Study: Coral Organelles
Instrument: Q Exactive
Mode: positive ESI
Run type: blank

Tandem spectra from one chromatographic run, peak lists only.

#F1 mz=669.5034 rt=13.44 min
660.988	45
648.996	41
641.021	42
624.058	78
623.029	110
622.027	999
603.982	56
603.016	50
602.021	250
540.015	73
539.966	38
520.017	38
398.972	48
359.135	38
350.003	43
288.934	42

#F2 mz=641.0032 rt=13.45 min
640.995	102
637.981	47
622.013	50
617.973	53
604.041	45
603.023	93
602.019	999
601.964	45
601.916	76
582.002	37
562.030	48
558.016	44
542.010	38
540.000	41
517.993	59
512.470	45
426.019	33
300.901	33
185.967	37

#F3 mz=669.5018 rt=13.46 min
649.001	51
641.498	40
641.038	82
640.992	62
637.986	45
629.093	32
623.031	147
622.031	999
602.019	356
582.027	45
573.936	33
540.004	67
476.024	39

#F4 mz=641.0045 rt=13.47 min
641.001	199
622.029	47
603.027	324
602.024	999
601.913	83
582.012	50
562.009	88
540.042	58
540.001	134
519.999	53
347.901	46
202.966	48
183.955	52

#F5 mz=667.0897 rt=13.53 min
624.029	52
623.032	188
622.805	32
622.032	999
621.956	60
603.019	35
602.018	68
540.006	150
477.983	37
433.099	31

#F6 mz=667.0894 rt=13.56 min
640.994	38
623.034	252
622.029	999
603.038	56
602.024	59
557.996	46
540.008	142
479.972	42
477.959	35
476.015	39
393.962	48
318.966	39
246.972	37

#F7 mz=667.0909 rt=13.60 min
624.028	40
623.026	198
622.032	999
602.023	156
582.010	41
558.008	160
540.009	126
477.947	60
475.989	43
331.951	37
275.147	49
261.013	36
243.916	51

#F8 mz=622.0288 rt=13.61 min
622.029	999
559.017	6
558.018	58
541.009	19
540.005	152
478.984	7
477.989	64
475.992	36
457.982	11
455.985	34
415.971	25
413.977	26
395.965	9
393.971	37
373.963	9
353.953	8
352.942	5
351.959	13
333.949	6
331.954	20
329.955	7
311.946	5
309.953	6
291.938	7
290.927	6
289.944	12
287.946	8
274.931	5
269.935	7
125.992	6

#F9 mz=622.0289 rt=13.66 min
622.029	999
559.023	6
558.017	53
541.007	19
540.005	155
478.985	9
477.988	61
476.992	5
475.992	37
457.980	12
455.987	31
415.972	22
413.976	24
411.976	5
395.966	7
393.969	37
373.964	7
353.954	9
352.944	5
351.958	17
333.953	6
331.953	20
329.958	7
311.946	6
291.937	6
290.927	6
289.942	12
287.947	6
274.930	5
269.937	10
245.935	5
125.991	5

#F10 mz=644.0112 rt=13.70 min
644.012	999
631.066	91
618.999	89
603.029	321
602.020	914
601.955	87
599.954	71
582.015	122
581.990	105
562.013	108
540.005	125
538.001	109
502.973	70
492.767	61
472.917	74
433.979	61
393.964	79
373.967	74
330.946	63
290.944	69
267.934	55
199.970	61

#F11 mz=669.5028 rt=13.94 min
658.849	61
657.979	68
649.546	68
641.007	45
623.036	227
622.029	999
621.957	73
602.054	97
602.021	134
601.959	46
599.940	56
582.018	74
540.055	52
539.996	231
457.985	57
331.955	46
310.015	51
98.991	62

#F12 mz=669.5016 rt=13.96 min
641.004	70
624.027	47
623.053	155
622.028	999
621.866	43
602.027	249
540.002	96
528.631	46

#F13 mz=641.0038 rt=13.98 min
641.001	88
603.030	251
602.024	999
601.947	185
540.011	179
498.805	70
393.001	76
329.957	72
256.922	74

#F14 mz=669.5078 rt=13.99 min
640.941	38
635.935	43
623.026	166
622.029	999
603.030	39
602.021	246
540.026	91
504.864	36
477.995	83
457.980	50
455.986	67
413.985	43
170.971	36
167.051	47

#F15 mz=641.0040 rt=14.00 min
641.011	61
637.981	60
623.028	34
622.028	51
621.921	44
617.982	57
604.033	54
603.034	115
602.205	38
602.023	999
582.011	107
561.968	34
539.997	61
520.000	46
518.001	49
498.914	36
435.974	39
206.972	38
156.999	40

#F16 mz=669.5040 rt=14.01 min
648.984	78
624.038	37
623.025	137
622.026	999
603.031	52
602.010	169
540.013	173
536.840	41
477.982	38
450.871	39
446.804	38
341.871	49
100.983	38

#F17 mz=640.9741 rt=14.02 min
638.943	47
622.991	57
621.998	85
621.466	49
619.950	64
604.014	53
602.998	182
601.998	999
601.895	58
581.982	98
561.970	65
537.974	45
517.976	95
276.972	58

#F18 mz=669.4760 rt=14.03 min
640.961	94
639.969	41
624.013	96
622.999	217
622.000	999
608.030	50
602.007	171
587.161	57
539.981	87
532.913	42
428.818	43
256.892	45
